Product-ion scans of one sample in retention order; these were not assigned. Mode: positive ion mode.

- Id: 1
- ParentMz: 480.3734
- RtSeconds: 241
{88.114, 26%}, {89.081, 3%}, {89.116, 7%}, {100.114, 2%}, {151.079, 3%},
{153.054, 7%}, {154.056, 2%}, {165.096, 4%}, {166.095, 3%}, {265.186, 5%},
{294.214, 4%}, {307.220, 4%}, {308.225, 3%}, {392.328, 4%}, {419.353, 6%},
{420.347, 9%}, {420.362, 8%}, {445.364, 8%}, {462.361, 11%}, {463.367, 4%},
{463.419, 2%}, {480.378, 100%}
//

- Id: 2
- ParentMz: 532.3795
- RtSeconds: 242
{71.091, 11%}, {97.103, 32%}, {100.115, 33%}, {119.084, 39%}, {120.086, 25%},
{133.063, 80%}, {143.019, 8%}, {149.131, 24%}, {233.192, 30%}, {281.191, 33%},
{313.270, 12%}, {315.302, 35%}, {398.200, 66%}, {472.332, 100%}, {473.278, 14%},
{491.149, 29%}, {497.381, 59%}, {497.413, 59%}, {515.364, 60%}
//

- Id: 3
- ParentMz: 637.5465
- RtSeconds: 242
{59.063, 9%}, {100.116, 1%}, {184.068, 10%}, {337.032, 4%}, {469.123, 1%},
{525.180, 2%}, {577.343, 5%}, {581.228, 5%}, {581.246, 19%}, {620.291, 15%},
{637.554, 100%}
//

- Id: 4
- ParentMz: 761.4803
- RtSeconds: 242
{179.106, 5%}, {203.143, 2%}, {219.174, 87%}, {576.271, 1%}, {632.336, 2%},
{688.395, 4%}, {744.459, 12%}, {761.483, 100%}
//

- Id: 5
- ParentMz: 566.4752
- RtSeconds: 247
{88.076, 3%}, {88.113, 41%}, {100.111, 2%}, {147.114, 2%}, {151.076, 1%},
{153.053, 2%}, {161.130, 2%}, {189.164, 2%}, {215.181, 2%}, {243.211, 2%},
{251.166, 2%}, {279.198, 2%}, {293.214, 2%}, {321.243, 2%}, {369.351, 100%},
{391.325, 3%}, {415.277, 1%}, {419.348, 10%}, {461.361, 9%}, {479.370, 48%},
{531.470, 3%}, {548.371, 3%}
//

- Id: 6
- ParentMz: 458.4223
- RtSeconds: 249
{59.063, 5%}, {88.077, 13%}, {88.113, 100%}, {100.115, 6%}, {346.927, 7%},
{398.293, 18%}, {398.305, 9%}, {440.292, 4%}, {440.366, 4%}, {441.384, 21%},
{458.419, 80%}
//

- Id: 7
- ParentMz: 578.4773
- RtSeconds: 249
{100.115, 5%}, {279.232, 6%}, {280.236, 6%}, {281.238, 5%}, {293.210, 3%},
{293.242, 4%}, {307.264, 2%}, {347.178, 3%}, {391.319, 3%}, {404.237, 3%},
{405.368, 3%}, {419.351, 10%}, {419.373, 2%}, {449.353, 5%}, {460.301, 5%},
{461.358, 10%}, {463.373, 4%}, {479.372, 42%}, {525.469, 8%}, {525.514, 3%},
{543.483, 29%}, {561.486, 100%}
//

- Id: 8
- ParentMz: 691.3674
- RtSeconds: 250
{59.065, 8%}, {88.119, 1%}, {100.113, 1%}, {184.073, 10%}, {185.076, 3%},
{265.086, 4%}, {301.075, 3%}, {327.197, 1%}, {353.180, 2%}, {357.278, 4%},
{413.265, 8%}, {509.160, 2%}, {571.182, 2%}, {593.508, 2%}, {602.425, 2%},
{629.194, 3%}, {631.164, 9%}, {631.253, 10%}, {631.386, 2%}, {647.257, 3%},
{674.404, 4%}, {691.361, 100%}
//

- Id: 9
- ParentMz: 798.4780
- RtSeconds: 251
{88.111, 1%}, {100.112, 2%}, {113.139, 1%}, {149.023, 10%}, {167.032, 4%},
{184.074, 9%}, {261.149, 3%}, {279.153, 3%}, {279.170, 2%}, {285.175, 2%},
{339.289, 1%}, {391.284, 59%}, {408.314, 2%}, {417.227, 1%}, {497.184, 2%},
{657.492, 1%}, {699.368, 9%}, {710.238, 1%}, {738.351, 1%}, {780.510, 3%},
{780.552, 19%}, {798.479, 100%}
//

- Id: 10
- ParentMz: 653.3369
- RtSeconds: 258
{59.064, 3%}, {88.074, 1%}, {88.112, 3%}, {283.104, 4%}, {311.146, 1%},
{313.120, 2%}, {339.175, 6%}, {353.197, 1%}, {383.195, 1%}, {391.110, 3%},
{440.442, 2%}, {447.165, 6%}, {464.456, 3%}, {470.457, 5%}, {470.473, 2%},
{566.409, 1%}, {593.270, 2%}, {594.442, 16%}, {597.257, 2%}, {597.283, 3%},
{636.459, 4%}, {653.336, 100%}
//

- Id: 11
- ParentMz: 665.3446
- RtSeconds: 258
{59.063, 4%}, {100.113, 4%}, {119.086, 14%}, {133.065, 10%}, {220.130, 4%},
{235.145, 2%}, {237.163, 24%}, {279.119, 7%}, {307.122, 4%}, {356.068, 7%},
{411.180, 7%}, {413.186, 5%}, {429.198, 4%}, {531.278, 5%}, {545.236, 9%},
{545.267, 6%}, {566.373, 2%}, {566.401, 16%}, {605.380, 4%}, {605.437, 8%},
{648.298, 5%}, {665.347, 100%}
//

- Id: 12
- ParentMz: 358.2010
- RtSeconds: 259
{88.074, 1%}, {88.114, 2%}, {91.054, 1%}, {98.979, 2%}, {100.113, 3%},
{149.024, 5%}, {165.074, 1%}, {166.083, 2%}, {196.914, 5%}, {205.080, 2%},
{229.047, 4%}, {247.051, 3%}, {256.965, 28%}, {259.178, 1%}, {265.064, 3%},
{313.141, 6%}, {313.328, 9%}, {317.017, 2%}, {341.094, 100%}, {341.178, 4%},
{341.308, 1%}, {358.206, 20%}
//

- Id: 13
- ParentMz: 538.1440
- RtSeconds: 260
{59.065, 1%}, {147.065, 2%}, {191.004, 2%}, {207.031, 53%}, {223.063, 99%},
{265.022, 3%}, {281.050, 100%}, {297.082, 15%}, {299.062, 18%}, {326.960, 5%},
{341.016, 1%}, {397.369, 4%}, {400.984, 2%}, {415.038, 3%}, {431.066, 3%},
{459.844, 1%}, {482.306, 1%}, {503.091, 3%}, {503.112, 7%}, {520.385, 2%},
{521.114, 43%}, {538.147, 46%}
//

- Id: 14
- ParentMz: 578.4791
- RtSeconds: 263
{100.113, 4%}, {245.225, 1%}, {263.237, 2%}, {279.233, 4%}, {281.241, 2%},
{293.247, 1%}, {307.231, 2%}, {307.262, 2%}, {321.278, 1%}, {405.368, 2%},
{417.371, 1%}, {419.352, 8%}, {443.353, 1%}, {449.365, 3%}, {461.361, 5%},
{479.196, 2%}, {479.372, 27%}, {507.459, 2%}, {511.201, 2%}, {525.464, 8%},
{543.475, 27%}, {561.486, 100%}
//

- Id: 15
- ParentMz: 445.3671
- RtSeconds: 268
{57.075, 3%}, {109.102, 5%}, {125.095, 5%}, {139.077, 4%}, {164.983, 14%},
{165.093, 5%}, {167.068, 13%}, {174.152, 5%}, {175.150, 4%}, {177.092, 4%},
{178.999, 10%}, {247.062, 14%}, {300.165, 3%}, {312.295, 7%}, {344.350, 5%},
{362.233, 10%}, {427.254, 100%}, {427.356, 26%}, {428.213, 5%}, {428.332, 4%},
{428.349, 8%}, {445.372, 63%}
//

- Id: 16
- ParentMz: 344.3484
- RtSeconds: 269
{88.113, 3%}, {98.986, 5%}, {100.115, 2%}, {133.086, 2%}, {152.060, 3%},
{153.065, 1%}, {163.074, 1%}, {168.053, 1%}, {174.992, 6%}, {215.024, 3%},
{228.101, 1%}, {233.035, 3%}, {251.001, 7%}, {251.046, 2%}, {284.085, 1%},
{285.164, 1%}, {327.009, 13%}, {327.078, 57%}, {327.164, 1%}, {327.197, 4%},
{327.215, 3%}, {344.349, 100%}
//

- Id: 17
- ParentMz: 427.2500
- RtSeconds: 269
{88.077, 1%}, {88.114, 3%}, {89.074, 1%}, {89.116, 1%}, {100.112, 1%},
{101.111, 1%}, {164.983, 13%}, {176.986, 1%}, {179.000, 22%}, {180.988, 1%},
{184.076, 1%}, {247.061, 10%}, {261.084, 3%}, {263.059, 1%}, {267.277, 1%},
{329.147, 5%}, {340.361, 1%}, {345.139, 1%}, {345.165, 2%}, {410.407, 4%},
{427.251, 100%}
//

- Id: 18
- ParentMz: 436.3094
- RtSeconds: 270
{57.072, 1%}, {71.087, 2%}, {113.133, 2%}, {149.023, 38%}, {153.051, 1%},
{167.033, 7%}, {222.120, 1%}, {231.005, 2%}, {261.155, 2%}, {279.158, 8%},
{293.172, 2%}, {337.187, 3%}, {338.228, 2%}, {363.096, 4%}, {374.271, 5%},
{376.289, 25%}, {391.284, 47%}, {418.160, 3%}, {418.396, 2%}, {418.406, 1%},
{419.163, 100%}, {419.318, 4%}
//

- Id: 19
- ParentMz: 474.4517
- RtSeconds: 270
{117.010, 2%}, {147.020, 10%}, {147.117, 2%}, {148.023, 3%}, {148.120, 2%},
{159.019, 1%}, {165.030, 4%}, {166.033, 1%}, {210.991, 3%}, {229.001, 4%},
{230.006, 1%}, {305.033, 3%}, {306.036, 2%}, {361.097, 5%}, {362.100, 9%},
{388.156, 1%}, {411.382, 2%}, {417.158, 20%}, {418.162, 100%}
//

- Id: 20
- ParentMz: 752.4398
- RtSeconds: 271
{88.112, 1%}, {100.110, 2%}, {132.138, 23%}, {391.110, 4%}, {417.164, 2%},
{447.174, 10%}, {653.332, 75%}, {653.463, 1%}, {735.402, 1%}, {735.520, 2%},
{752.445, 100%}
//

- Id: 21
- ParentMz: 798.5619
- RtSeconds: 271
{149.021, 2%}, {167.032, 1%}, {184.072, 17%}, {391.282, 6%}, {738.380, 1%},
{780.551, 59%}, {781.496, 2%}, {798.557, 100%}
//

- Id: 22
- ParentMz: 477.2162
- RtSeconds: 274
{57.072, 2%}, {147.118, 2%}, {159.080, 3%}, {193.040, 3%}, {197.135, 1%},
{205.039, 2%}, {213.165, 4%}, {215.143, 10%}, {223.051, 16%}, {241.062, 2%},
{243.173, 4%}, {271.205, 17%}, {279.114, 29%}, {281.129, 1%}, {287.021, 1%},
{297.125, 2%}, {305.032, 16%}, {335.177, 53%}, {343.081, 1%}, {361.097, 38%},
{417.159, 100%}, {477.217, 7%}
//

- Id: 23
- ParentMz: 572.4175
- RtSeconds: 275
{83.084, 1%}, {100.113, 10%}, {249.053, 1%}, {271.196, 1%}, {279.102, 1%},
{279.120, 1%}, {305.027, 1%}, {305.132, 2%}, {335.175, 3%}, {361.094, 2%},
{361.116, 1%}, {361.193, 8%}, {417.158, 11%}, {417.257, 8%}, {473.220, 2%},
{473.264, 1%}, {473.315, 14%}, {519.478, 1%}, {572.418, 100%}
//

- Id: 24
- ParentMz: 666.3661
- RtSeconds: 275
{223.051, 1%}, {271.206, 1%}, {279.113, 2%}, {335.177, 2%}, {433.153, 3%},
{453.123, 3%}, {509.184, 12%}, {565.246, 9%}, {621.309, 100%}, {666.366, 80%}
//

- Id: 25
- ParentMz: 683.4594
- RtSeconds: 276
{223.050, 1%}, {271.204, 1%}, {272.208, 1%}, {279.113, 1%}, {280.116, 2%},
{335.177, 2%}, {336.179, 2%}, {337.183, 2%}, {454.128, 2%}, {455.124, 3%},
{509.186, 3%}, {510.188, 11%}, {511.191, 15%}, {565.241, 1%}, {566.249, 6%},
{567.252, 15%}, {621.318, 4%}, {622.315, 18%}, {623.316, 100%}, {624.321, 1%},
{683.466, 5%}
//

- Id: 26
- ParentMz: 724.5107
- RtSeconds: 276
{60.082, 4%}, {100.113, 14%}, {101.115, 8%}, {102.129, 58%}, {103.088, 8%},
{103.133, 26%}, {104.072, 6%}, {184.071, 14%}, {511.198, 8%}, {621.308, 29%},
{622.309, 44%}, {623.320, 91%}, {625.323, 6%}, {625.398, 4%}, {667.213, 8%},
{683.230, 100%}, {724.515, 98%}
//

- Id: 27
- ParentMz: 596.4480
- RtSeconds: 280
{145.048, 2%}, {151.074, 34%}, {175.075, 2%}, {180.082, 3%}, {184.077, 4%},
{185.079, 3%}, {263.240, 4%}, {317.317, 3%}, {397.384, 9%}, {398.390, 3%},
{399.392, 30%}, {417.372, 92%}, {441.367, 7%}, {489.048, 3%}, {525.469, 2%},
{543.399, 12%}, {543.414, 7%}, {543.471, 14%}, {561.464, 8%}, {561.495, 12%},
{579.493, 4%}, {596.449, 100%}
//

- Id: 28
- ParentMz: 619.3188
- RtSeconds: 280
{619.179, 6%}, {619.289, 60%}, {619.302, 43%}, {619.418, 100%}
//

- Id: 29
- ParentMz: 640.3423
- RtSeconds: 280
{223.051, 4%}, {224.055, 3%}, {271.206, 2%}, {272.209, 3%}, {273.212, 2%},
{279.115, 3%}, {280.118, 4%}, {281.120, 3%}, {335.178, 3%}, {336.181, 5%},
{337.184, 4%}, {453.122, 2%}, {454.126, 5%}, {455.128, 8%}, {509.184, 3%},
{510.188, 18%}, {511.190, 28%}, {566.251, 10%}, {567.253, 31%}, {622.313, 9%},
{623.314, 100%}, {640.341, 15%}
//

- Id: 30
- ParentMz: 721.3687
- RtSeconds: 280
{83.087, 10%}, {100.113, 100%}, {101.114, 38%}, {509.182, 3%}, {510.188, 5%},
{566.251, 5%}, {621.309, 24%}, {622.313, 94%}, {719.114, 8%}
//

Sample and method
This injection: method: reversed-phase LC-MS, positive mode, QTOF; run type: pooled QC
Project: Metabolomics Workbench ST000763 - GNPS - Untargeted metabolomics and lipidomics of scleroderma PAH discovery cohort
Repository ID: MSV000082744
